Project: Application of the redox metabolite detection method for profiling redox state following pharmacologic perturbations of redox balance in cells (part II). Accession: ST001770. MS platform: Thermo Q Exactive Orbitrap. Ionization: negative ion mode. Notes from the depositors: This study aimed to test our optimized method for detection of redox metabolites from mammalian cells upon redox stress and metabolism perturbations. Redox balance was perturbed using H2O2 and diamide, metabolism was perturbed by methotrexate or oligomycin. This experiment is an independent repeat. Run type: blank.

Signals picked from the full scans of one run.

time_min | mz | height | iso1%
18.14 | 211.145 | 1.6e4 | -
18.14 | 328.900 | 1.5e4 | -
18.14 | 420.863 | 1.3e4 | -
18.18 | 93.019 | 2.0e4 | -
18.18 | 212.951 | 1.9e4 | -
18.18 | 288.895 | 1.6e4 | -
18.18 | 181.087 | 1.6e4 | -
18.18 | 355.188 | 1.4e4 | -
18.21 | 356.880 | 3.0e4 | -
18.21 | 154.087 | 2.4e4 | -
18.21 | 264.908 | 2.3e4 | -
18.21 | 376.899 | 2.1e4 | -
18.21 | 298.941 | 1.8e4 | -
18.21 | 239.129 | 1.5e4 | -
18.21 | 197.118 | 1.4e4 | -
18.25 | 96.989 | 3.0e4 | -
18.25 | 116.035 | 1.8e4 | -
18.29 | 107.934 | 2.3e4 | -
18.29 | 92.025 | 1.5e4 | -
18.29 | 172.983 | 1.4e4 | -
18.32 | 111.045 | 2.4e4 | -
18.32 | 96.960 | 2.1e4 | -
18.32 | 162.912 | 2.1e4 | -
18.36 | 173.118 | 3.0e4 | -
18.36 | 180.990 | 2.6e4 | -
18.36 | 433.028 | 1.9e4 | -
18.36 | 376.861 | 1.9e4 | -
18.36 | 356.892 | 1.5e4 | -
18.36 | 234.886 | 1.5e4 | -
18.36 | 472.842 | 1.3e4 | -
18.40 | 141.056 | 2.0e4 | -
18.40 | 229.145 | 2.0e4 | -
18.40 | 197.155 | 1.8e4 | -
18.40 | 312.172 | 1.8e4 | -
18.40 | 197.118 | 1.8e4 | -
18.40 | 227.072 | 1.7e4 | -
18.40 | 163.040 | 1.7e4 | -
18.40 | 125.061 | 1.7e4 | -
18.40 | 96.009 | 1.5e4 | -
18.40 | 231.006 | 1.5e4 | -
18.43 | 222.880 | 2.5e4 | -
18.43 | 280.874 | 1.5e4 | -
18.43 | 111.020 | 1.5e4 | -
18.43 | 462.994 | 1.4e4 | -
18.45 | 255.919 | 1.3e4 | -
18.47 | 248.973 | 2.9e4 | -
18.47 | 288.071 | 1.7e4 | -
18.47 | 114.952 | 1.5e4 | -
18.47 | 307.213 | 1.3e4 | -
18.51 | 105.056 | 2.6e4 | -
18.51 | 124.040 | 1.9e4 | -
18.51 | 166.041 | 1.8e4 | -
18.54 | 258.891 | 2.5e4 | -
18.54 | 93.018 | 2.1e4 | -
18.54 | 355.188 | 1.7e4 | -
18.54 | 197.097 | 1.6e4 | -
18.54 | 231.176 | 1.6e4 | -
18.54 | 238.109 | 1.6e4 | -
18.54 | 169.135 | 1.5e4 | -
18.58 | 265.164 | 2.8e4 | -
18.58 | 314.886 | 2.4e4 | -
18.58 | 292.948 | 1.6e4 | -
18.58 | 288.907 | 1.6e4 | -
18.58 | 320.916 | 1.6e4 | -
18.58 | 170.082 | 1.5e4 | -
18.58 | 139.040 | 1.5e4 | -
18.58 | 167.072 | 1.4e4 | -
18.58 | 438.829 | 1.4e4 | -
18.62 | 133.066 | 3.0e4 | -
18.62 | 211.145 | 1.8e4 | -
18.62 | 114.020 | 1.7e4 | -
18.62 | 320.890 | 1.4e4 | -
18.62 | 472.842 | 1.4e4 | -
18.65 | 182.964 | 2.3e4 | -
18.65 | 151.077 | 2.0e4 | -
18.65 | 167.058 | 1.9e4 | -
18.65 | 207.103 | 1.8e4 | -
18.65 | 378.862 | 1.8e4 | -
18.65 | 288.071 | 1.5e4 | -
18.69 | 122.025 | 2.9e4 | -
18.69 | 213.150 | 2.6e4 | -
18.69 | 358.864 | 1.9e4 | -
18.69 | 212.963 | 1.9e4 | -
18.69 | 314.899 | 1.6e4 | -
18.73 | 137.004 | 2.0e4 | -
18.73 | 378.850 | 1.9e4 | -
18.73 | 197.082 | 1.6e4 | -
18.76 | 336.893 | 2.4e4 | -
18.76 | 93.018 | 2.2e4 | -
18.76 | 256.915 | 1.8e4 | -
18.76 | 436.841 | 1.7e4 | -
18.76 | 338.882 | 1.6e4 | -
18.76 | 358.888 | 1.6e4 | -
18.76 | 168.050 | 1.5e4 | -
18.76 | 276.927 | 1.5e4 | -
18.76 | 426.841 | 1.5e4 | -
18.76 | 376.899 | 1.3e4 | -
18.76 | 123.056 | 1.3e4 | -
18.80 | 114.020 | 2.4e4 | -
18.80 | 298.047 | 2.0e4 | -
18.80 | 214.939 | 2.0e4 | -
18.80 | 342.873 | 1.9e4 | -
18.80 | 236.105 | 1.8e4 | -
18.80 | 215.129 | 1.6e4 | -
18.80 | 338.870 | 1.5e4 | -
18.80 | 312.172 | 1.5e4 | -
18.84 | 176.954 | 2.7e4 | -
18.84 | 251.165 | 2.3e4 | -
18.84 | 149.061 | 2.1e4 | -
18.84 | 134.973 | 1.8e4 | -
18.84 | 360.866 | 1.5e4 | -
18.84 | 251.148 | 1.4e4 | -
18.87 | 116.080 | 2.0e4 | -
18.87 | 119.050 | 1.9e4 | -
18.87 | 284.268 | 1.9e4 | -
18.87 | 96.009 | 1.6e4 | -
18.87 | 169.135 | 1.5e4 | -
18.87 | 163.077 | 1.5e4 | -
18.91 | 173.082 | 2.8e4 | -
18.91 | 166.041 | 1.9e4 | -
18.91 | 320.916 | 1.6e4 | -
18.91 | 172.106 | 1.4e4 | -
18.91 | 243.160 | 1.4e4 | -
18.93 | 228.940 | 1.4e4 | -
18.94 | 227.129 | 2.3e4 | -
18.94 | 96.997 | 2.2e4 | -
18.94 | 183.139 | 1.9e4 | -
18.94 | 109.041 | 1.8e4 | -
18.94 | 322.899 | 1.6e4 | -
18.94 | 251.947 | 1.5e4 | -
18.94 | 402.878 | 1.4e4 | -
18.98 | 112.999 | 2.6e4 | -
18.98 | 382.878 | 2.4e4 | -
18.98 | 181.087 | 1.9e4 | -
18.98 | 107.934 | 1.7e4 | -
18.98 | 231.006 | 1.6e4 | -
18.98 | 258.892 | 1.5e4 | -
18.98 | 430.852 | 1.5e4 | -
18.98 | 334.929 | 1.4e4 | -
19.02 | 326.909 | 3.2e4 | -
19.02 | 292.908 | 2.8e4 | -
19.02 | 384.868 | 2.5e4 | -
19.02 | 360.909 | 2.4e4 | -
19.02 | 112.040 | 2.0e4 | -
19.02 | 388.870 | 1.9e4 | -
19.02 | 139.077 | 1.9e4 | -
19.02 | 298.898 | 1.9e4 | -
19.02 | 125.024 | 1.9e4 | -
19.02 | 267.933 | 1.9e4 | -
19.02 | 221.182 | 1.9e4 | -
19.02 | 424.847 | 1.8e4 | -
19.02 | 318.883 | 1.5e4 | -
19.02 | 426.855 | 1.3e4 | -
19.04 | 448.837 | 2.0e4 | -
19.05 | 130.051 | 2.9e4 | -
19.05 | 117.056 | 2.0e4 | -
19.05 | 136.040 | 1.8e4 | -
19.05 | 360.880 | 1.7e4 | -
19.05 | 369.864 | 1.6e4 | -
19.05 | 111.020 | 1.6e4 | -
19.05 | 346.877 | 1.6e4 | -
19.09 | 340.922 | 3.1e4 | -
19.09 | 244.906 | 2.6e4 | -
19.09 | 80.012 | 2.4e4 | -
19.09 | 424.860 | 2.4e4 | -
19.09 | 207.139 | 2.2e4 | -
19.09 | 391.866 | 2.1e4 | -
19.09 | 346.903 | 2.0e4 | -
19.09 | 286.890 | 2.0e4 | -
19.09 | 422.845 | 1.8e4 | -
19.09 | 191.129 | 1.8e4 | -
19.09 | 116.960 | 1.6e4 | -
19.09 | 86.025 | 1.5e4 | -
19.09 | 348.878 | 1.4e4 | -
19.09 | 243.160 | 1.4e4 | -
19.09 | 473.821 | 1.3e4 | -
19.11 | 544.829 | 2.0e4 | -
19.11 | 406.894 | 2.0e4 | -
19.13 | 406.882 | 3.1e4 | -
19.13 | 400.889 | 3.0e4 | -
19.13 | 224.166 | 2.6e4 | -
19.13 | 253.145 | 2.4e4 | -
19.13 | 396.874 | 2.4e4 | -
19.13 | 291.895 | 2.4e4 | -
19.13 | 93.001 | 2.2e4 | -
19.13 | 163.040 | 1.9e4 | -
19.13 | 286.922 | 1.8e4 | -
19.13 | 378.874 | 1.8e4 | -
19.13 | 546.824 | 1.8e4 | -
19.13 | 366.877 | 1.8e4 | -
19.13 | 197.082 | 1.7e4 | -
19.13 | 123.045 | 1.6e4 | -
19.13 | 310.878 | 1.5e4 | -
19.13 | 330.890 | 1.5e4 | -
19.13 | 240.937 | 1.5e4 | -
19.13 | 375.866 | 1.5e4 | -
19.13 | 342.873 | 1.4e4 | -
19.13 | 165.056 | 1.4e4 | -
19.13 | 458.827 | 1.4e4 | -
19.16 | 282.906 | 3.1e4 | -
